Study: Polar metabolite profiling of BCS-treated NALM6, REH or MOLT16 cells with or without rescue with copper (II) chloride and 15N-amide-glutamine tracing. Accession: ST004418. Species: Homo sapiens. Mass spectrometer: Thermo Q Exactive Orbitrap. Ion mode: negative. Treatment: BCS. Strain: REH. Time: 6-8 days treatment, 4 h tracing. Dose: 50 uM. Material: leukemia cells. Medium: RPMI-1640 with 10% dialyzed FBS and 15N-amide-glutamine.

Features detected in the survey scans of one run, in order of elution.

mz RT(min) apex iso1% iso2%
541.062 10.37 7.9e5 - -
89.025 10.37 2.2e6 - -
119.037 10.37 2.2e6 - -
152.982 10.37 1.8e6 - -
347.041 10.37 1.8e6 8 -
386.067 10.37 1.8e6 - -
429.059 10.37 1.7e6 14 -
605.004 10.37 1.6e6 - -
177.030 10.37 1.5e6 - -
217.017 10.37 1.3e6 - -
382.064 10.37 1.3e6 - -
122.993 10.37 1.2e6 - -
294.084 10.37 1.2e6 14 -
88.988 10.37 1.1e6 - -
276.988 10.37 1.1e6 - -
155.002 10.37 1.0e6 - -
110.993 10.37 1.0e6 - -
260.994 10.37 9.1e5 - -
338.074 10.37 7.9e5 - -
408.059 10.37 6.5e5 - -
380.053 10.37 6.2e5 - -
129.016 10.37 6.0e5 - -
213.003 10.37 6.0e5 - -
602.988 10.37 5.6e5 - -
426.939 10.37 5.6e5 - -
564.964 10.37 5.3e5 - -
362.994 10.37 5.0e5 - -
135.058 10.37 4.8e5 - -
397.043 10.37 4.1e5 - -
275.014 10.37 4.1e5 - -
461.025 10.37 3.8e5 - -
181.063 10.37 3.8e5 - -
364.055 10.37 3.6e5 - -
78.959 10.37 3.4e5 - -
234.063 10.37 3.3e5 - -
102.028 10.37 3.3e5 - -
321.066 10.37 3.2e5 - -
362.043 10.37 3.2e5 - -
365.994 10.37 3.0e5 - -
177.005 10.37 3.0e5 - -
353.054 10.37 2.9e5 - -
355.053 10.37 2.7e5 - -
147.051 10.37 2.6e5 - -
436.055 10.37 2.6e5 - -
113.007 10.37 2.6e5 - -
185.988 10.37 2.4e5 - -
179.048 10.37 2.3e5 - -
199.992 10.37 2.3e5 - -
439.014 10.37 2.3e5 - -
219.176 10.37 2.2e5 - -
273.074 10.37 2.2e5 - -
410.960 10.37 2.2e5 - -
418.045 10.37 2.1e5 - -
216.052 10.37 2.1e5 - -
293.014 10.37 2.1e5 - -
301.018 10.37 2.1e5 - -
495.081 10.37 2.0e5 - -
255.063 10.37 2.0e5 - -
116.037 10.37 2.0e5 - -
225.053 10.37 1.9e5 - -
425.073 10.37 1.9e5 - -
144.032 10.37 1.8e5 - -
366.987 10.37 1.7e5 - -
557.113 10.37 1.7e5 - -
602.076 10.37 1.7e5 - -
162.042 10.37 1.7e5 - -
537.087 10.37 1.6e5 - -
427.959 10.40 7.2e5 - -
559.073 10.40 6.1e5 21 -
557.079 10.40 2.8e5 - -
193.063 10.40 2.7e5 - -
519.075 10.40 2.3e5 - -
619.082 10.40 2.2e5 - -
558.097 10.40 2.0e5 - -
295.031 10.40 1.9e5 - -
424.056 10.40 1.9e5 - -
542.066 10.40 1.8e5 - -
366.068 10.41 1.0e6 19 -
377.014 10.42 4.6e5 - -
174.014 10.42 4.4e5 - -
428.950 10.42 4.3e5 - -
539.069 10.42 3.5e5 - -
459.010 10.42 2.3e5 - -
615.016 10.42 1.7e5 - -
504.011 10.44 2.8e5 42 -
76.970 10.44 7.0e5 - -
147.038 10.44 5.1e5 - -
602.988 10.44 4.1e5 - -
421.041 10.44 3.3e5 - -
396.971 10.44 3.2e5 - -
151.053 10.44 3.1e5 - -
518.977 10.44 2.3e5 - -
348.037 10.44 2.3e5 - -
163.053 10.44 2.2e5 - -
422.991 10.44 2.1e5 - -
122.026 10.44 1.9e5 - -
251.042 10.44 1.8e5 - -
555.064 10.46 2.6e5 21 -
439.035 10.46 2.4e5 - -
528.086 10.46 1.9e5 - -
